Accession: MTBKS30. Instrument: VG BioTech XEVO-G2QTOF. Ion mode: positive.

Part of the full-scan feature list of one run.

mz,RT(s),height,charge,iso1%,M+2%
602.268,338,3.0e2,-,-,-
181.121,338,2.9e2,-,-,-
454.268,338,2.2e2,-,-,-
171.994,339,1.9e2,-,-,-
648.181,339,1.5e2,-,-,-
968.135,340,1.9e2,-,-,-
128.950,340,1.7e2,-,-,-
109.102,340,1.2e2,-,-,-
130.967,340,3.2e2,-,-,-
139.115,340,1.6e2,-,-,-
589.144,340,1.5e2,-,-,-
967.624,341,5.0e2,-,-,-
1290.826,341,2.0e2,3,121,-
968.370,341,2.0e2,-,-,-
737.332,341,2.4e2,-,-,-
465.201,341,2.0e2,-,-,-
147.077,341,1.8e2,-,-,-
621.286,341,1.4e2,-,-,-
648.195,341,1.4e2,-,-,-
499.187,341,1.3e2,-,-,-
481.188,342,4.5e2,-,-,-
620.295,342,3.1e2,-,-,-
603.191,342,1.6e2,-,-,-
572.231,342,1.4e2,-,-,-
311.573,343,4.5e2,-,-,-
312.574,343,4.2e2,-,-,-
513.209,343,3.8e2,-,-,-
723.347,343,2.8e2,-,-,-
447.178,343,2.3e2,-,-,-
186.959,343,1.6e2,-,-,-
188.957,343,1.2e2,-,-,-
549.202,344,4.2e2,-,-,-
646.272,344,4.0e2,1,65,-
465.186,344,3.5e2,-,-,-
723.366,344,2.3e2,-,-,-
639.157,346,2.4e2,-,-,-
153.130,346,2.0e2,-,-,-
184.987,346,2.0e2,-,-,-
621.179,346,1.9e2,-,-,-
148.061,346,1.5e2,-,-,-
467.196,346,1.3e2,-,-,-
692.223,346,4.5e2,-,-,-
639.173,346,3.5e2,1,29,-
574.272,346,2.2e2,-,-,-
544.206,346,1.9e2,-,-,-
313.250,346,1.4e2,-,-,-
158.004,347,3.9e2,-,-,-
130.963,347,1.8e2,-,-,-
582.232,347,1.5e2,-,-,-
523.189,347,1.3e2,-,-,-
147.928,347,1.3e2,-,-,-
223.988,347,1.2e2,-,-,-
110.019,348,2.9e2,-,-,-
532.225,348,2.0e2,-,-,-
169.979,348,1.8e2,-,-,-
648.225,348,1.3e2,-,-,-
199.987,348,1.3e2,-,-,-
449.228,349,4.7e2,-,-,-
431.226,349,4.6e2,-,-,-
543.193,349,3.3e2,-,-,-
548.195,349,2.3e2,-,-,-
533.214,349,1.9e2,-,-,-
507.154,349,1.4e2,-,-,-
651.187,350,4.2e2,1,46,-
567.227,350,3.6e2,-,-,-
749.123,350,3.2e2,1,64,31
493.186,351,4.5e2,-,-,-
249.187,351,4.5e2,-,-,-
498.226,351,3.5e2,-,-,-
501.215,351,2.2e2,-,-,-
513.219,351,2.0e2,-,-,-
1022.412,351,1.9e2,-,-,-
745.147,354,3.0e2,-,-,-
720.159,354,1.9e2,-,-,-
721.111,354,1.8e2,-,-,-
746.137,354,1.8e2,-,-,-
195.140,354,1.4e2,-,-,-
748.126,354,1.2e2,-,-,-
651.208,355,2.8e2,-,-,-
748.152,355,2.2e2,-,-,-
567.222,355,1.9e2,-,-,-
661.394,357,3.1e2,-,-,-
643.399,357,2.0e2,-,-,-
927.464,357,1.8e2,-,-,-
625.379,357,1.3e2,-,-,-
139.110,358,2.3e2,-,-,-
153.125,358,1.8e2,-,-,-
537.225,358,1.7e2,-,-,-
163.039,358,2.3e2,-,-,-
203.176,358,1.5e2,-,-,-
459.311,359,3.7e2,-,-,-
128.952,359,1.5e2,-,-,-
566.195,359,1.3e2,-,-,-
565.213,360,3.7e2,-,-,-
442.300,360,1.9e2,-,-,-
171.148,360,1.8e2,-,-,-
130.965,360,2.8e2,-,-,-
190.958,360,1.5e2,-,-,-
611.254,362,2.3e2,-,-,-
571.246,362,1.4e2,-,-,-
158.963,363,4.6e2,-,-,-
211.132,363,1.6e2,-,-,-
147.930,363,1.5e2,-,-,-
529.192,364,1.9e2,-,-,-
549.173,364,1.8e2,-,-,-
251.141,364,1.8e2,-,-,-
537.244,365,2.1e2,-,-,-
169.977,365,2.1e2,-,-,-
154.964,365,1.5e2,-,-,-
678.338,365,1.4e2,-,-,-
111.521,366,2.6e2,-,-,-
149.928,366,1.5e2,-,-,-
130.002,366,1.4e2,-,-,-
528.196,366,1.2e2,-,-,-
141.958,366,1.2e2,-,-,-
130.007,366,3.1e2,-,-,-
511.208,366,2.8e2,-,-,-
543.190,366,1.9e2,-,-,-
547.186,366,1.8e2,-,-,-
184.985,366,2.9e2,-,-,-
441.292,366,2.2e2,-,-,-
171.991,366,1.6e2,-,-,-
570.241,366,1.3e2,-,-,-
579.226,367,2.2e2,-,-,-
527.193,367,1.9e2,-,-,-
142.122,367,1.3e2,-,-,-
628.245,367,2.7e2,-,-,-
545.234,367,1.6e2,-,-,-
183.141,367,1.5e2,-,-,-
560.215,367,2.4e2,-,-,-
449.112,367,1.8e2,-,-,-
537.258,367,1.8e2,-,-,-
102.013,367,1.6e2,-,-,-
131.532,367,1.2e2,-,-,-
543.180,367,3.3e2,-,-,-
581.205,367,2.0e2,-,-,-
628.269,368,2.8e2,-,-,-
483.231,368,2.4e2,-,-,-
1082.457,368,2.3e2,-,-,-
511.188,368,1.9e2,-,-,-
495.194,368,1.8e2,-,-,-
251.137,368,1.7e2,-,-,-
139.988,368,2.1e2,-,-,-
610.180,368,1.6e2,-,-,-
171.138,368,1.5e2,-,-,-
564.192,368,1.4e2,-,-,-
593.211,368,1.7e2,-,-,-
195.993,368,1.6e2,-,-,-
465.226,368,1.5e2,-,-,-
147.929,368,1.4e2,-,-,-
295.229,368,1.3e2,-,-,-
169.084,368,1.2e2,-,-,-
634.306,368,3.3e2,-,-,-
163.039,369,2.1e2,-,-,-
184.989,369,2.0e2,-,-,-
130.011,369,1.9e2,-,-,-
565.135,369,1.6e2,-,-,-
149.931,369,1.6e2,-,-,-
186.956,369,3.2e2,-,-,-
130.007,369,2.4e2,-,-,-
1082.583,369,1.4e2,-,-,-
154.990,369,1.4e2,-,-,-
565.154,369,1.2e2,-,-,-
130.962,370,2.3e2,-,-,-
143.040,370,2.2e2,-,-,-
537.206,370,1.9e2,-,-,-
449.104,370,1.3e2,-,-,-
510.191,371,3.5e2,-,-,-
616.285,371,2.7e2,-,-,-
634.287,371,2.6e2,-,-,-
516.240,371,1.8e2,-,-,-
190.954,371,1.7e2,-,-,-
529.214,371,1.4e2,-,-,-
603.188,371,4.2e2,-,-,-
459.308,371,3.8e2,-,-,-
533.250,371,3.2e2,-,-,-
453.265,372,2.4e2,-,-,-
405.284,372,2.3e2,-,-,-
130.050,372,2.2e2,-,-,-
147.931,372,1.7e2,-,-,-
567.177,372,4.1e2,-,-,-
585.183,372,3.4e2,-,-,-
559.224,372,1.9e2,1,43,-
1095.366,372,1.2e2,-,-,-
441.315,372,1.2e2,-,-,-
295.234,372,1.6e2,-,-,-
303.571,372,1.4e2,-,-,-
628.259,373,3.1e2,-,-,-
568.175,373,2.7e2,-,-,-
169.977,373,2.4e2,-,-,-
295.227,373,2.0e2,-,-,-
552.210,373,1.8e2,-,-,-
650.302,373,1.6e2,-,-,-
639.170,373,4.1e2,-,-,-
423.286,373,3.2e2,-,-,-
547.228,373,3.0e2,-,-,-
1083.019,373,2.1e2,-,-,-
169.120,373,1.6e2,-,-,-
465.235,373,1.6e2,-,-,-
537.249,373,1.4e2,-,-,-
574.261,374,3.1e2,1,49,-
542.219,374,2.0e2,-,-,-
640.188,374,1.9e2,-,-,-
102.009,374,1.7e2,-,-,-
453.273,374,1.7e2,-,-,-
1263.024,374,1.6e2,-,-,-
195.993,374,1.4e2,-,-,-
620.319,374,2.2e2,-,-,-
1082.315,374,1.5e2,-,-,-
1082.609,375,2.5e2,-,-,-
386.087,375,2.0e2,-,-,-
1082.902,375,1.8e2,-,-,-
722.352,375,1.6e2,-,-,-
639.195,375,1.5e2,-,-,-
722.343,375,2.2e2,-,-,-
1082.746,375,1.7e2,-,-,-
610.175,375,1.4e2,-,-,-
449.110,375,1.4e2,-,-,-
510.180,375,1.3e2,-,-,-
691.239,376,3.4e2,-,-,-
455.279,376,1.4e2,-,-,-
634.306,376,4.0e2,1,33,-
712.190,376,2.9e2,-,-,-
691.258,376,4.9e2,-,-,-
646.268,376,1.8e2,-,-,-
182.979,376,1.7e2,-,-,-
251.136,376,1.6e2,-,-,-
483.231,376,1.4e2,-,-,-
481.225,377,3.4e2,-,-,-
603.195,377,2.8e2,1,48,-
752.427,377,1.9e2,-,-,-
153.124,377,1.4e2,-,-,-
405.282,379,4.5e2,-,-,-
565.222,379,3.1e2,-,-,-
710.386,379,3.0e2,-,-,-
603.174,379,2.2e2,-,-,-
537.218,379,1.8e2,-,-,-
130.050,379,1.7e2,-,-,-
169.123,379,1.4e2,-,-,-
710.349,379,1.3e2,-,-,-
304.570,380,3.4e2,-,-,-
559.228,380,1.6e2,-,-,-
182.962,380,1.6e2,-,-,-
324.096,380,1.6e2,-,-,-
527.214,380,1.5e2,-,-,-
303.566,381,4.4e2,2,42,-
597.242,381,2.1e2,-,-,-
648.220,381,1.5e2,-,-,-
111.522,382,2.8e2,-,-,-
1076.366,382,1.5e2,-,-,-
293.207,383,3.1e2,-,-,-
147.077,383,1.5e2,-,-,-
186.955,383,2.0e2,-,-,-
109.101,383,1.8e2,-,-,-
529.211,384,3.3e2,-,-,-
481.228,384,3.0e2,-,-,-
459.304,384,2.0e2,-,-,-
188.960,384,1.5e2,-,-,-
1262.865,384,1.3e2,-,-,-
585.176,384,2.2e2,-,-,-
467.241,385,3.2e2,-,-,-
499.235,385,3.0e2,-,-,-
130.965,385,2.4e2,-,-,-
522.197,385,1.8e2,-,-,-
225.151,385,1.2e2,-,-,-
566.202,385,3.7e2,-,-,-
516.265,385,3.6e2,1,49,-
521.204,385,3.3e2,-,-,-
528.283,385,3.0e2,-,-,-
431.218,385,2.0e2,-,-,-
501.273,386,2.7e2,-,-,-
634.301,386,2.5e2,-,-,-
544.301,386,2.4e2,-,-,-
483.234,386,1.4e2,-,-,-
689.313,387,3.2e2,1,41,-
532.264,387,2.0e2,-,-,-
515.226,388,4.5e2,-,-,-
689.340,388,1.6e2,-,-,-
503.213,388,1.6e2,-,-,-
425.313,388,2.3e2,-,-,-
516.246,388,2.0e2,-,-,-
673.304,388,1.5e2,-,-,-
711.385,388,1.4e2,-,-,-
691.372,389,4.2e2,-,-,-
590.207,389,4.1e2,-,-,-
591.216,389,4.0e2,-,-,-
531.191,389,2.8e2,-,-,-
407.295,389,3.6e2,-,-,-
443.320,389,4.4e2,-,-,-
153.128,389,3.3e2,-,-,-
590.232,389,2.7e2,-,-,-
251.136,389,1.6e2,-,-,-
142.124,389,1.6e2,-,-,-
527.198,389,1.6e2,-,-,-
576.249,389,1.5e2,-,-,-
523.207,389,1.3e2,-,-,-
407.302,390,2.1e2,-,-,-
139.986,390,1.8e2,-,-,-
185.157,390,1.5e2,-,-,-
186.977,390,1.4e2,-,-,-
199.166,390,1.4e2,-,-,-
425.302,390,2.9e2,-,-,-
130.968,390,1.8e2,-,-,-
542.210,390,1.6e2,-,-,-
692.377,390,1.4e2,-,-,-
190.962,390,1.2e2,-,-,-
128.950,391,2.1e2,-,-,-
619.323,391,2.0e2,-,-,-
169.979,391,1.9e2,-,-,-
1082.478,391,1.4e2,-,-,-
443.325,391,1.8e2,-,-,-
171.135,391,1.7e2,-,-,-
604.195,391,1.5e2,-,-,-
541.204,391,4.9e2,-,-,-
618.312,391,4.1e2,-,-,-
130.052,391,2.2e2,-,-,-
156.991,391,1.6e2,-,-,-
251.142,392,1.8e2,-,-,-
113.018,392,1.6e2,-,-,-
603.197,392,1.5e2,-,-,-
1082.752,392,1.2e2,-,-,-
449.323,392,2.6e2,-,-,-
186.960,392,2.0e2,-,-,-
111.520,392,1.8e2,-,-,-
535.217,392,1.5e2,-,-,-
186.983,392,1.4e2,-,-,-
648.209,392,1.3e2,-,-,-
541.210,392,2.8e2,-,-,-
603.189,392,2.0e2,-,-,-
199.989,392,1.3e2,-,-,-
589.228,393,3.2e2,-,-,-
184.986,393,2.4e2,-,-,-
618.320,393,2.3e2,-,-,-
199.171,393,1.6e2,-,-,-
197.156,393,1.3e2,-,-,-
90.507,393,2.2e2,-,-,-
171.993,393,1.5e2,-,-,-
225.150,393,1.5e2,-,-,-
470.291,393,1.4e2,-,-,-
102.011,393,1.3e2,-,-,-
620.343,393,1.5e2,-,-,-
158.000,393,4.0e2,-,-,-
620.309,393,1.7e2,-,-,-
186.957,394,2.4e2,-,-,-
153.126,394,2.3e2,-,-,-
223.989,394,1.3e2,-,-,-
163.040,394,2.7e2,-,-,-
169.976,394,2.1e2,-,-,-
722.374,394,3.4e2,-,-,-
439.286,394,2.0e2,-,-,-
603.204,394,1.9e2,-,-,-
182.964,394,1.5e2,-,-,-
707.368,395,5.0e2,1,42,-
158.002,395,5.0e2,-,-,-
130.007,395,3.4e2,-,-,-
130.048,396,3.2e2,-,-,-
251.138,396,1.7e2,-,-,-
491.170,397,4.6e2,-,-,-
324.100,397,3.8e2,-,-,-
326.088,397,2.4e2,-,-,-
569.230,398,2.7e2,-,-,-
295.232,398,1.9e2,-,-,-
1082.328,399,2.1e2,-,-,-
147.075,399,1.7e2,-,-,-
295.224,399,1.6e2,-,-,-
554.252,399,1.3e2,-,-,-
467.239,401,3.0e2,-,-,-
186.979,401,2.0e2,-,-,-
147.933,404,1.6e2,-,-,-
89.505,404,1.3e2,-,-,-
110.020,404,5.0e2,-,-,-
530.237,404,2.0e2,-,-,-
449.105,404,1.6e2,-,-,-
547.201,405,3.4e2,1,49,-
90.507,405,2.2e2,-,-,-
143.039,405,1.6e2,-,-,-
295.226,405,1.5e2,-,-,-
149.932,405,1.4e2,-,-,-
495.214,405,3.1e2,1,40,-
153.128,405,2.5e2,-,-,-
529.206,405,2.2e2,-,-,-
541.218,405,1.9e2,-,-,-
223.990,405,1.7e2,-,-,-
333.082,405,1.5e2,-,-,-
182.958,405,1.3e2,-,-,-
186.981,405,1.2e2,-,-,-
503.193,406,2.7e2,-,-,-
184.988,406,2.7e2,-,-,-
186.957,406,1.8e2,-,-,-
147.929,406,1.7e2,-,-,-
142.127,406,1.4e2,-,-,-
111.519,406,2.6e2,-,-,-
293.211,406,2.0e2,-,-,-
1082.607,406,1.7e2,-,-,-
541.230,407,1.7e2,-,-,-
251.134,407,1.4e2,-,-,-
171.147,408,1.6e2,-,-,-
544.300,408,3.2e2,-,-,-
493.180,408,1.8e2,-,-,-
481.239,408,2.5e2,-,-,-
